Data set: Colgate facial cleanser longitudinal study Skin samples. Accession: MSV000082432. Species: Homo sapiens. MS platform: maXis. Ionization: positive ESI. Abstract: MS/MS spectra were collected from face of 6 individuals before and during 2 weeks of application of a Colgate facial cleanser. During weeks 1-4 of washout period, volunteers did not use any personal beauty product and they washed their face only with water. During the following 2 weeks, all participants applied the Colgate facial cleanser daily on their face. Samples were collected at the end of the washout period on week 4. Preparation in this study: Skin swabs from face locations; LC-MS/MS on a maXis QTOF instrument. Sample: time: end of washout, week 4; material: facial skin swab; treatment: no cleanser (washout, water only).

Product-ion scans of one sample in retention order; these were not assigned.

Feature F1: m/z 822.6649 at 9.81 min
97.102=4.7
107.084=5.3
121.103=10.6
175.096=4.8
175.128=6.6
177.114=4.6
205.200=5.2
209.189=6.1
233.176=5.2
241.215=5.4
253.214=77.1
254.222=10.6
267.233=77.3
268.237=17.0
269.241=7.5
281.248=47.1
282.258=6.1
297.240=4.2
311.264=5.0
325.271=4.6
820.639=5.6
822.664=100.0

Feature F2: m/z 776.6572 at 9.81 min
101.096=8.1
117.090=8.6
171.073=7.8
173.156=13.5
213.189=12.8
215.096=7.9
219.204=8.3
223.152=8.2
253.212=24.9
257.246=8.1
267.230=36.0
268.236=13.4
281.248=100.0
282.242=11.5
295.266=22.7
299.246=9.6
309.278=33.0
334.291=8.6
371.104=14.9
429.085=8.1
760.635=9.0
776.657=76.0

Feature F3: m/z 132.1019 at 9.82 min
86.098=22.3
87.096=12.4
132.102=100.0

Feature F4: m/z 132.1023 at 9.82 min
86.098=43.3
108.515=14.3
132.103=100.0

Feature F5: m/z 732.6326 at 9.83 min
87.046=5.6
117.091=5.6
127.073=2.1
131.078=2.2
145.083=2.2
173.155=6.6
176.133=2.4
177.112=5.1
213.220=2.4
267.232=2.6
268.225=2.5
279.194=2.5
281.245=17.1
282.242=3.0
295.260=14.8
307.261=3.6
309.278=100.0
310.283=16.1
311.296=3.6
715.585=4.0
730.524=2.1
732.632=34.7

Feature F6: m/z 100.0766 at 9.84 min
100.077=100.0
100.110=15.3

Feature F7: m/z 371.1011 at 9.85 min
97.067=13.0
116.080=17.9
127.074=16.0
134.102=12.8
161.128=13.0
175.161=33.2
179.106=17.4
181.074=13.6
220.209=13.9
222.185=14.1
224.062=15.8
273.181=12.5
285.012=26.4
285.245=26.1
303.016=15.2
307.167=12.2
355.067=100.0
356.065=24.5
357.062=24.2
369.204=15.2
369.347=23.4
369.431=21.2

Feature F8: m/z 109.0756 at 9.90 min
108.081=20.6
109.076=100.0

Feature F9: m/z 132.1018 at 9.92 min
79.906=3.6
86.098=38.4
132.104=100.0

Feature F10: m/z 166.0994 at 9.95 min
83.057=4.1
84.082=4.4
107.064=4.7
124.087=4.1
125.081=6.7
125.937=2.6
126.071=4.8
148.086=10.2
149.089=4.9
162.827=1.5
166.099=100.0

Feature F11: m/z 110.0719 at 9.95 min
98.015=4.6
110.073=100.0

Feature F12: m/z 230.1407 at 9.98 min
121.972=6.3
148.087=7.4
160.980=4.4
165.901=2.2
183.970=1.9
185.901=4.9
187.988=2.6
188.977=2.1
193.936=4.2
201.079=4.3
210.914=2.9
211.145=5.4
215.085=4.0
230.140=100.0
